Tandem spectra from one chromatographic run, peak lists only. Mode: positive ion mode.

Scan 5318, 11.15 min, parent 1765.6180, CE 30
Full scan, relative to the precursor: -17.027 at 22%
strong (>30%): 95.0857 577.5194 579.5334 603.5363 605.5504 606.5538
medium (5-30%): 71.0856 81.0700 83.0857 85.1011 97.1011 109.1009 111.1165 304.2278 578.5230 580.5357 604.5394 631.5606

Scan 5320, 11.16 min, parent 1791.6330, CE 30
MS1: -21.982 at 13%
strong (>30%): 603.5327 604.5343 605.5519 606.5533 631.5627
medium (5-30%): 71.0854 81.0697 83.0854 85.1010 95.0853 97.1010 109.1013 121.1006 304.2271 577.5168 579.5373 632.5692 713.6520

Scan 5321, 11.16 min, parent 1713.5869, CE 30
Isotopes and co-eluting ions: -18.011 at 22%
strong (>30%): 304.2161 579.5305
medium (5-30%): 70.4183 75.6324 76.9062 95.3965 138.7322 352.2183 551.5083 577.5220 578.5201 580.5375 710.6944 826.8306 844.0997 996.5129

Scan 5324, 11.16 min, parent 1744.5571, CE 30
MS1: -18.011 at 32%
strong (>30%): 883.7721 884.7756 909.7841 910.7911
medium (5-30%): 95.0855 304.2266 579.5347 601.5166 857.7551 858.7578
weak (<5%): 627.5320

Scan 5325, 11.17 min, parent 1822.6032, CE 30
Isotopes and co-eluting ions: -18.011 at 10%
strong (>30%): 909.7872 910.7907 935.8008 936.8081 962.8246
medium (5-30%): 95.0856 304.2102 713.7722 883.7656 884.7745 936.6084 961.8082
weak (<5%): 625.5246 628.5385

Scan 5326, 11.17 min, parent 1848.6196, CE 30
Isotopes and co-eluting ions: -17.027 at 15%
strong (>30%): 935.8018 936.8174 961.8167 962.8240
medium (5-30%): 80.7859 138.0620 175.8192 203.5173 273.4164 304.2285 645.2515 692.4646 710.7521 909.7849 910.7880 987.8193 1115.2457 1228.2833

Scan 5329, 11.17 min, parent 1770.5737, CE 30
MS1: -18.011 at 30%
strong (>30%): 883.7763 884.7744 909.7847 910.7902
medium (5-30%): 304.2003 625.5112 936.8054
weak (<5%): 95.0859 910.6049 935.7985

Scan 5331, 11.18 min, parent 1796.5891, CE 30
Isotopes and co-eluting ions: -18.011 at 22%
strong (>30%): 909.7874 910.7852 935.8005 936.8100
medium (5-30%): 95.0860 304.2271 883.7711 884.7668
weak (<5%): 72.4281 625.5214

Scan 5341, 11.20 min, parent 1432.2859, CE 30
strong (>30%): 727.6369 728.6413
medium (5-30%): 153.8255 304.1949 361.3068 682.9313

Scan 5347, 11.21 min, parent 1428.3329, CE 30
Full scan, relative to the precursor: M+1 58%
strong (>30%): 304.2048 367.3350
medium (5-30%): 179.8652 512.1213 634.9203 1404.1744

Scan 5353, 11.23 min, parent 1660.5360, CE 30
strong (>30%): 841.7610 842.7657 867.7750 868.7788
medium (5-30%): 304.2001 713.3092 815.7418 816.7425
weak (<5%): 1401.5081

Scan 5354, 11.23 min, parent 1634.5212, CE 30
strong (>30%): 304.2078 815.7468 816.7548 841.7623 842.7601
medium (5-30%): 86.8516 111.2416 130.4366 713.5543 848.2515

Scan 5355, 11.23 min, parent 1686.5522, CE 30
strong (>30%): 841.7631 842.7676 867.7789 868.7809
medium (5-30%): 99.8556 304.1917 304.2309 841.6046
weak (<5%): 84.0538 92.0988 93.2345 110.7489 585.5141 961.1907 978.5233 1102.0454

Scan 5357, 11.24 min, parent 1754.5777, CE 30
strong (>30%): 935.8035 936.8074 961.8166 962.8254
medium (5-30%): 198.7697 264.3653 304.1891 304.2315 529.6696 645.0297 713.5911 841.7614 842.7455 862.9520 868.7692 909.7843 910.7860 1116.0842

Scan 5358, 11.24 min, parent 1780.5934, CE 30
strong (>30%): 936.8048 961.8209 962.8246
medium (5-30%): 118.6428 129.2541 141.1025 149.8535 304.1844 304.2199 359.3250 712.5174 783.9120 841.7573 842.7609 867.7787 868.7650 935.7977 988.8440

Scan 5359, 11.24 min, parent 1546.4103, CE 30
strong (>30%): 304.2020 841.7646 842.7637
medium (5-30%): 116.8364 117.6683 371.4549 710.6451 776.3920

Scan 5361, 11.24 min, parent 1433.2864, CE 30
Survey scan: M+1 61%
strong (>30%): 304.1837 304.2249 727.6332 728.6387
medium (5-30%): 83.0108 101.0242 194.9818 227.8182 234.8110 250.8109 359.3823 656.1328

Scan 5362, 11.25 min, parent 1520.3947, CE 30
strong (>30%): 304.2155 815.7427 816.7470
medium (5-30%): 72.0872 78.8675 713.4715 832.8569 1311.4172

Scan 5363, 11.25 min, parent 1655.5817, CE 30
strong (>30%): 304.2008
medium (5-30%): 78.1387 110.4322 174.5433 295.6447 382.3792 710.7029

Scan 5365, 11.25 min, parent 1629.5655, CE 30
strong (>30%): 304.2100
medium (5-30%): 207.1511 252.8276 368.4696 428.9566 429.0237 713.0758

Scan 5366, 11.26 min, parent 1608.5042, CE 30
strong (>30%): 304.2054 815.7455 816.7538
medium (5-30%): 130.1662 135.7668 143.7748 250.8083 264.9397 294.8063 307.3323 376.5536 713.4813

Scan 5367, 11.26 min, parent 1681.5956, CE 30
strong (>30%): 304.2148 563.5359
medium (5-30%): 71.0857 83.0853 85.1013 108.8419 125.5577 131.5972 335.1942 404.0341 537.5170 564.5427 589.5535

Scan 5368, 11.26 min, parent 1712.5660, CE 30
strong (>30%): 304.2178 867.7751 868.7794
medium (5-30%): 96.4158 101.9648 103.2288 109.0120 217.3164 247.7791 356.6678 710.7291 786.4813 841.7504 842.7596 893.7960 894.7913 1377.2860 1452.2915

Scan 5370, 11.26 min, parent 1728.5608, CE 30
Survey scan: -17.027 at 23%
strong (>30%): 304.1920 304.2330 935.8022 936.8091
medium (5-30%): 84.1223 162.7673 182.9874 187.9699 212.1921 281.8506 590.3830 662.9030 816.7449 841.7575 910.7805 1089.2499 1451.7952

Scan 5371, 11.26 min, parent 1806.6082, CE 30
strong (>30%): 304.1921 961.8202 962.8112 987.8267 988.8359
medium (5-30%): 88.4389 90.8512 94.3855 117.5230 167.8237 196.5594 306.0477 710.6720 867.7787 868.7783 872.5856

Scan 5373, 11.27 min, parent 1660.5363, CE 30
strong (>30%): 841.7612 842.7657 867.7803 868.7820
medium (5-30%): 304.2162 815.7519 816.7453

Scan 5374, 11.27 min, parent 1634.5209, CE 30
strong (>30%): 815.7467 816.7491 841.7618 842.7652
medium (5-30%): 304.2123
weak (<5%): 85.1013 713.6140

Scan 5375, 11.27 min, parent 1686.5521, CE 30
strong (>30%): 841.7631 842.7644 867.7791 868.7810
medium (5-30%): 304.1987
weak (<5%): 894.7962

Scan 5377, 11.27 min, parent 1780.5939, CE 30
strong (>30%): 961.8204 962.8243
medium (5-30%): 95.0854 304.1956 304.2379 677.5413 767.0133 841.7490 842.7655 867.7695 868.7638 935.8013 936.7980 987.8190 988.8245
weak (<5%): 83.0855 961.6317 1613.0262

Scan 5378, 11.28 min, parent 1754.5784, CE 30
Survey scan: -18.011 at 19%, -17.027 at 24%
strong (>30%): 304.2080 935.8030 936.8051 961.8251 962.8248
medium (5-30%): 95.7139 226.1600 229.7641 255.7952 336.7248 841.7657 842.7556

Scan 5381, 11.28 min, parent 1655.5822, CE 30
strong (>30%): 304.2098 563.5449
medium (5-30%): 71.0857 75.2686 78.9752 80.6339 111.6878 120.2836 179.0807 704.9309 748.3419 1334.8918

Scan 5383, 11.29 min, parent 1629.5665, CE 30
strong (>30%): 304.1992 537.5229 713.2560
medium (5-30%): 82.8289 96.3547 105.1078 122.1941 192.4811 304.2378 368.5216 627.5909 1581.9340

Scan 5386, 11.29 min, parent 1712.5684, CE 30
strong (>30%): 867.7759 868.7825 893.7955 894.7883
medium (5-30%): 114.4456 304.1978 841.7599 1452.7404

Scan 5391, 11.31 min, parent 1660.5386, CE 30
strong (>30%): 841.7645 842.7656 868.7811
medium (5-30%): 289.0836 304.2043 713.4691 815.7470 816.7423 867.7750
weak (<5%): 88.2846 89.6605 90.9865 436.4790 620.5074 903.0291

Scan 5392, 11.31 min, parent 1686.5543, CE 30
strong (>30%): 304.2102 841.7596 842.7656 867.7769 868.7816
medium (5-30%): 219.4749 254.5795 272.5829 296.5271 557.2940 713.3151 894.7924
weak (<5%): 102.9643

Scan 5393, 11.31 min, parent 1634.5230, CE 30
strong (>30%): 304.2205 710.6360 815.7344 816.7496 841.7551 842.7639
medium (5-30%): 109.1549 109.2245 123.5490 189.4629 227.6138 274.9779 640.2893 1448.6644

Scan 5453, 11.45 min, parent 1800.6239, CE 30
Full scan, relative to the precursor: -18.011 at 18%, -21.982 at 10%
strong (>30%): 885.7854 911.8028 912.8071 937.8208 938.8225
medium (5-30%): 81.0699 304.1877 304.2308 605.5489 627.5324 886.7800 912.6132
weak (<5%): 95.0853 101.4191 145.1283 913.2220 937.6256 1313.3521

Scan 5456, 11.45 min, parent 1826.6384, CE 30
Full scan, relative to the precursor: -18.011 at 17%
strong (>30%): 911.8022 912.8060 937.8201 938.8232
medium (5-30%): 304.2012 713.7020 963.8311 964.8290
weak (<5%): 71.2543 94.8382 95.0856 118.7195 200.6467 214.2936

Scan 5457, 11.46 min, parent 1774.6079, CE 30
strong (>30%): 885.7837 886.7895 911.8063 912.8050
medium (5-30%): 304.2034 601.5117 986.2489
weak (<5%): 185.3685 209.7849 279.9764 410.4512 621.7598 710.7512

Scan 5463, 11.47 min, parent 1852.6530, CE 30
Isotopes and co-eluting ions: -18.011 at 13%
strong (>30%): 304.2218 911.7928 937.8142 938.8158 963.8326 964.8386
medium (5-30%): 70.9693 77.8769 121.8789 132.5842 648.6573 912.8068 990.8545

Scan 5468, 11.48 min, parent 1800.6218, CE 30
strong (>30%): 911.8026 912.8077 937.8141 938.8223
medium (5-30%): 304.2214 601.5244 627.5334 885.7824 886.7858
weak (<5%): 85.1009 95.0855 269.3383 362.4734 653.5421

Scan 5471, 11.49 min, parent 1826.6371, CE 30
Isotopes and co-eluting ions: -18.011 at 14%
strong (>30%): 911.7986 912.8078 937.8204 938.8215 963.8246 964.8286
medium (5-30%): 116.6404 304.2119 605.5508 710.7131 820.0769 885.7888 886.8000 937.6497 1034.7766 1127.2848 1572.2179 1632.9988

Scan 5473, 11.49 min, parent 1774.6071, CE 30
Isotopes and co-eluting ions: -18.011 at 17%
strong (>30%): 885.7881 886.7891 911.8033 912.8066
medium (5-30%): 304.2282 713.6213
weak (<5%): 95.0856 101.4192 109.1011 243.1726 629.5518 881.4471 909.3238

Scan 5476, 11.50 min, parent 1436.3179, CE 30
strong (>30%): 304.2057 361.3082 362.3113
medium (5-30%): 77.8867 369.3535 387.9950 710.6613 721.8085 1085.0841

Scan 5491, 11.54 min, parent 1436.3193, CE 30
strong (>30%): 361.3077 729.6526 730.6538
medium (5-30%): 81.0698 304.1877 304.2289 362.3106
weak (<5%): 711.4646 1018.5021

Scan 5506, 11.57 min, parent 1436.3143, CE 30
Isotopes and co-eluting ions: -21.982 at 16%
strong (>30%): 729.6525 730.6555
medium (5-30%): 361.3076 362.3113
weak (<5%): 81.0691

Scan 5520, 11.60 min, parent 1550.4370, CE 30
strong (>30%): 304.2234 843.7770 844.7791
medium (5-30%): 96.5405 102.0987 148.1955 360.8650 366.2921 444.0155 770.6356 789.4181 1215.7133

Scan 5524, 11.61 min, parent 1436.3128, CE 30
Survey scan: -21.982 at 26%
strong (>30%): 729.6520 730.6548
medium (5-30%): 361.3076
weak (<5%): 362.3112

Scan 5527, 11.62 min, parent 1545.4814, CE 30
strong (>30%): 72.3850 76.1836 77.2017 84.0073 93.9398 95.8920 123.9316 130.0420 218.9780 304.1931 304.2302 536.1861 565.5522 759.4343 809.1166

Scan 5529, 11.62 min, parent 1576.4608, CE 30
strong (>30%): 869.7863 870.7996
medium (5-30%): 93.9494 117.6635 146.8976 207.1575 245.6353 304.1925 331.7877 332.0688 358.2058 678.7548

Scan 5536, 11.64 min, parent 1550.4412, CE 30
strong (>30%): 843.7784 844.7797
medium (5-30%): 88.1193 138.9978 304.1929 304.2346 313.2399 519.9804 710.7159

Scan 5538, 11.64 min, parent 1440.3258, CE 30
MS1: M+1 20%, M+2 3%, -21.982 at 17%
strong (>30%): 730.6553 731.6586 732.6620
medium (5-30%): 75.0301 170.8102 304.1986 346.3334 361.3079 362.3099 371.3019 710.7059 729.6436

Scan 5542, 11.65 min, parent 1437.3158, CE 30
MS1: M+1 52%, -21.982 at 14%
strong (>30%): 729.6523 730.6554
medium (5-30%): 361.3076 362.3119
weak (<5%): 81.0691

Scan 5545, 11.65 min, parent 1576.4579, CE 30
strong (>30%): 304.2237 869.7859 870.7969
medium (5-30%): 70.7788 99.6661 106.0883 106.8898 112.8709 139.8955 144.2575 629.2369 678.4421 722.7969 1008.6148

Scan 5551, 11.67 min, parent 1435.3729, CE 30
strong (>30%): 304.1916 304.2303 369.3512 370.3547 371.3566
medium (5-30%): 163.0506 264.8464 516.4922 593.8808 655.6489 918.5304

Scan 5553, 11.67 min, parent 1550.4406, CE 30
strong (>30%): 304.2291 843.7740 844.7819
medium (5-30%): 71.7840 90.0606 97.7766 124.9469 259.8911 304.1855 1066.3384 1299.0067

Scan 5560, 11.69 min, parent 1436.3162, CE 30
strong (>30%): 729.6522 730.6552
medium (5-30%): 304.2119 361.3064
weak (<5%): 81.0694 362.3127

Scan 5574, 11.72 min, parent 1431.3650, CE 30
strong (>30%): 304.2070 369.3517 370.3534
medium (5-30%): 108.8688 135.1159 147.1167 482.3722 496.5421 1065.6262

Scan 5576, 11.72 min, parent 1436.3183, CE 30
strong (>30%): 729.6510 730.6550
medium (5-30%): 304.2283 361.3076

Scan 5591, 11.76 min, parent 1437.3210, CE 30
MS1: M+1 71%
strong (>30%): 304.2005 729.6534 730.6558
medium (5-30%): 96.1049 332.8655 361.3081 664.4965 677.9615 751.0723 1076.8805

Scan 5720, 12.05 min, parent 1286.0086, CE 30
strong (>30%): 917.6628 1286.0057
medium (5-30%): 304.2032

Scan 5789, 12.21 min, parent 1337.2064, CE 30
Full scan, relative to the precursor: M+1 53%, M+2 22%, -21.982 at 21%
strong (>30%): 1337.2072
weak (<5%): 72.9105 117.1133 210.0628 239.0349 406.8872 523.3685 761.5291 946.8746

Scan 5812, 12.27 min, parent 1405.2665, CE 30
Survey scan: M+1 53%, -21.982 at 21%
strong (>30%): 1405.2686
medium (5-30%): 154.9741 304.2061 369.6798 670.9479 769.7997 830.2849 834.1265
weak (<5%): 165.8771

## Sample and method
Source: Homo sapiens
Acquired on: Thermo Q Exactive HF hybrid Orbitrap
Sample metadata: time: 6 days; method: reversed phase C18, positive mode; material: iPSC-derived cardiomyocytes; mass range: highmz; treatment: fatty acid supplementation; genotype: HADHA knockout
Project: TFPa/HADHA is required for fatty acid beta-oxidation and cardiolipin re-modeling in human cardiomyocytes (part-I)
